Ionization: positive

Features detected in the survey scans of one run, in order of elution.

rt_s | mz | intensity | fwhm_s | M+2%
644 | 139.990 | 3.7e1 | 18 | -
644 | 159.960 | 1.0e1 | 5 | -
645 | 171.993 | 8.1e0 | 7 | -
646 | 115.969 | 2.0e1 | 17 | -
646 | 112.959 | 1.3e1 | 4 | -
646 | 184.983 | 3.1e1 | 17 | -
646 | 111.986 | 1.5e1 | 9 | -
646 | 366.353 | 1.0e1 | 5 | -
647 | 169.974 | 9.3e0 | 9 | -
648 | 165.992 | 1.0e1 | 5 | -
648 | 125.966 | 8.1e0 | 5 | -
648 | 143.037 | 8.1e0 | 6 | -
648 | 110.519 | 7.1e0 | 4 | -
650 | 143.959 | 2.4e1 | 8 | -
650 | 100.013 | 1.0e1 | 5 | -
650 | 101.512 | 8.1e0 | 4 | -
651 | 140.996 | 1.6e1 | 7 | -
652 | 154.990 | 1.9e1 | 5 | -
653 | 159.960 | 7.6e0 | 8 | -
653 | 171.990 | 9.1e0 | 5 | -
655 | 531.360 | 7.1e0 | 4 | -
656 | 100.512 | 2.9e1 | 71 | -
656 | 115.965 | 2.0e1 | 5 | -
656 | 775.367 | 1.1e1 | 3 | -
657 | 112.518 | 1.1e1 | 4 | -
657 | 169.977 | 8.9e0 | 5 | -
658 | 141.962 | 5.0e1 | 11 | -
658 | 158.004 | 2.7e1 | 5 | -
659 | 130.010 | 1.5e1 | 9 | -
660 | 154.986 | 1.8e1 | 7 | -
660 | 117.969 | 1.1e1 | 5 | -
660 | 126.966 | 8.1e0 | 6 | -
660 | 141.956 | 3.4e1 | 3 | -
660 | 169.975 | 1.1e1 | 7 | -
660 | 143.040 | 1.0e1 | 5 | -
661 | 757.363 | 7.1e0 | 4 | -
661 | 111.524 | 2.4e1 | 15 | -
661 | 101.073 | 8.1e0 | 6 | -
662 | 186.955 | 3.3e1 | 5 | -
662 | 112.969 | 1.0e1 | 4 | -
663 | 112.521 | 1.6e1 | 6 | -
664 | 143.961 | 2.4e1 | 11 | -
664 | 144.988 | 7.1e0 | 7 | -
666 | 100.015 | 7.1e0 | 3 | -
667 | 241.892 | 7.0e0 | 5 | -
667 | 558.132 | 5.3e1 | 7 | -
667 | 488.217 | 3.6e1 | 5 | -
667 | 111.522 | 2.9e1 | 5 | -
667 | 140.997 | 1.7e1 | 7 | -
667 | 1031.388 | 1.5e1 | 5 | -
667 | 569.115 | 6.1e0 | 4 | -
668 | 335.242 | 3.1e1 | 5 | -
668 | 561.128 | 3.3e1 | 4 | -
668 | 563.112 | 1.7e1 | 3 | -
669 | 559.135 | 3.9e1 | 5 | -
669 | 1010.403 | 2.8e1 | 4 | -
669 | 776.366 | 1.1e1 | 9 | -
669 | 144.983 | 7.1e0 | 4 | -
669 | 558.121 | 4.7e1 | 6 | -
669 | 158.005 | 2.8e1 | 7 | -
669 | 112.960 | 1.2e1 | 4 | -
669 | 1064.329 | 9.1e0 | 4 | -
670 | 461.160 | 1.5e1 | 4 | -
670 | 300.957 | 1.6e1 | 4 | -
670 | 112.519 | 1.1e1 | 6 | -
670 | 100.020 | 7.1e0 | 4 | -
673 | 500.229 | 2.8e1 | 4 | -
673 | 137.976 | 7.1e0 | 7 | -
673 | 141.967 | 4.1e1 | 4 | -
673 | 115.967 | 2.2e1 | 9 | -
673 | 577.171 | 7.1e0 | 6 | -
674 | 130.012 | 1.7e1 | 5 | -
674 | 154.984 | 1.7e1 | 4 | -
674 | 141.001 | 1.2e1 | 5 | -
676 | 619.198 | 2.6e1 | 4 | -
676 | 524.023 | 1.3e1 | 4 | -
676 | 100.016 | 7.1e0 | 4 | -
676 | 186.954 | 3.1e1 | 3 | -
676 | 502.292 | 1.5e1 | 4 | -
676 | 112.956 | 1.4e1 | 3 | -
676 | 453.206 | 1.4e1 | 3 | -
676 | 184.070 | 1.2e1 | 5 | -
677 | 141.959 | 3.4e1 | 10 | -
677 | 287.616 | 1.8e1 | 5 | -
677 | 114.975 | 7.0e0 | 5 | -
677 | 519.994 | 6.5e0 | 4 | -
677 | 412.187 | 3.4e1 | 5 | -
677 | 240.091 | 2.2e1 | 5 | -
678 | 184.981 | 2.3e1 | 5 | -
678 | 165.988 | 1.1e1 | 6 | -
678 | 633.157 | 5.1e1 | 6 | -
678 | 601.220 | 4.3e1 | 4 | -
678 | 141.962 | 3.5e1 | 5 | -
678 | 636.152 | 2.5e1 | 6 | -
679 | 596.273 | 3.3e1 | 6 | -
679 | 561.227 | 4.9e1 | 6 | -
679 | 632.135 | 3.7e1 | 7 | -
679 | 100.012 | 7.1e0 | 4 | -
680 | 635.156 | 6.1e1 | 6 | -
680 | 101.073 | 6.1e0 | 6 | -
680 | 261.210 | 2.9e1 | 3 | -
680 | 568.169 | 9.1e0 | 5 | -
681 | 498.276 | 1.7e1 | 5 | -
681 | 533.323 | 7.1e0 | 4 | -
681 | 498.282 | 1.3e1 | 6 | -
681 | 140.963 | 1.1e1 | 6 | -
681 | 560.337 | 9.3e0 | 3 | -
681 | 101.073 | 6.1e0 | 6 | -
682 | 117.967 | 9.2e0 | 3 | -
682 | 169.987 | 8.9e0 | 5 | -
682 | 100.512 | 3.6e1 | 8 | -
683 | 141.964 | 3.8e1 | 10 | -
683 | 482.292 | 2.5e1 | 6 | -
683 | 184.978 | 2.0e1 | 7 | -
684 | 110.023 | 2.5e1 | 5 | -
684 | 130.010 | 1.7e1 | 7 | -
684 | 145.953 | 1.0e1 | 6 | -
684 | 143.959 | 2.8e1 | 6 | -
684 | 115.972 | 2.0e1 | 6 | -
684 | 101.512 | 8.1e0 | 4 | -
685 | 158.003 | 2.2e1 | 3 | -
685 | 775.357 | 1.6e1 | 2 | -
686 | 112.519 | 2.2e1 | 10 | -
686 | 102.017 | 1.0e1 | 5 | -
686 | 114.969 | 1.0e1 | 3 | -
686 | 128.955 | 2.3e1 | 7 | -
687 | 488.223 | 4.4e1 | 6 | -
689 | 130.970 | 2.4e1 | 11 | -
689 | 528.203 | 2.2e1 | 4 | -
689 | 158.000 | 2.2e1 | 5 | -
689 | 500.230 | 1.5e1 | 4 | -
689 | 567.141 | 9.1e0 | 4 | -
690 | 229.039 | 1.8e1 | 4 | -
690 | 117.965 | 9.1e0 | 5 | -
690 | 473.113 | 8.1e0 | 5 | -
690 | 184.983 | 2.3e1 | 9 | -
690 | 112.966 | 8.9e0 | 4 | -
690 | 506.216 | 8.9e0 | 5 | -
691 | 529.211 | 5.2e1 | 5 | -
691 | 508.241 | 2.6e1 | 4 | -
691 | 982.440 | 1.1e1 | 3 | -
691 | 143.963 | 2.6e1 | 3 | -
691 | 1013.443 | 1.2e1 | 2 | -
692 | 452.207 | 2.7e1 | 5 | -
692 | 337.251 | 2.1e1 | 4 | -
692 | 507.236 | 6.1e1 | 7 | -
692 | 452.214 | 2.3e1 | 5 | -
692 | 508.231 | 1.6e1 | 4 | -
692 | 156.989 | 8.1e0 | 3 | -
693 | 775.375 | 1.1e1 | 4 | -
693 | 288.620 | 1.0e1 | 4 | -
693 | 575.206 | 8.2e0 | 6 | -
694 | 153.977 | 1.0e1 | 6 | -
694 | 258.876 | 7.7e0 | 5 | -
694 | 243.208 | 7.1e0 | 5 | -
695 | 141.960 | 3.7e1 | 4 | -
695 | 117.969 | 9.2e0 | 6 | -
696 | 113.016 | 2.0e1 | 12 | -
696 | 241.880 | 1.7e1 | 7 | -
696 | 112.521 | 1.3e1 | 5 | -
696 | 579.236 | 3.7e1 | 6 | -
696 | 158.000 | 3.0e1 | 4 | -
696 | 366.356 | 1.6e1 | 7 | -
696 | 632.163 | 7.1e0 | 4 | -
696 | 498.293 | 7.1e0 | 4 | -
697 | 140.992 | 1.6e1 | 10 | -
697 | 145.950 | 1.5e1 | 8 | -
697 | 532.312 | 3.5e1 | 4 | -
697 | 286.112 | 1.0e1 | 5 | -
697 | 159.966 | 9.1e0 | 5 | -
697 | 142.970 | 7.1e0 | 5 | -
698 | 261.214 | 3.3e1 | 4 | -
698 | 497.276 | 1.7e1 | 7 | -
698 | 533.326 | 1.1e1 | 5 | -
698 | 112.968 | 1.1e1 | 6 | -
699 | 158.964 | 5.8e1 | 11 | -
699 | 143.962 | 2.0e1 | 5 | -
699 | 154.986 | 1.9e1 | 5 | -
699 | 101.015 | 6.1e0 | 10 | -
699 | 128.955 | 2.5e1 | 12 | -
700 | 101.073 | 1.3e1 | 8 | -
700 | 110.021 | 3.3e1 | 25 | -
700 | 598.264 | 1.5e1 | 7 | -
701 | 100.014 | 8.1e0 | 4 | -
701 | 579.252 | 3.6e1 | 4 | -
701 | 651.174 | 1.2e1 | 4 | -
702 | 100.513 | 3.1e1 | 8 | -
702 | 137.964 | 8.1e0 | 2 | -
702 | 111.860 | 7.1e0 | 3 | -
702 | 597.253 | 4.9e1 | 6 | -
703 | 619.234 | 2.4e1 | 6 | -
703 | 113.018 | 1.2e1 | 4 | -
703 | 817.416 | 7.1e0 | 3 | -
703 | 158.960 | 5.5e1 | 7 | -
703 | 101.081 | 1.3e1 | 5 | -
703 | 112.965 | 1.2e1 | 7 | -
703 | 280.228 | 8.1e0 | 2 | -
704 | 113.969 | 3.9e1 | 6 | -
704 | 223.978 | 9.0e0 | 6 | -
704 | 130.012 | 1.2e1 | 6 | -
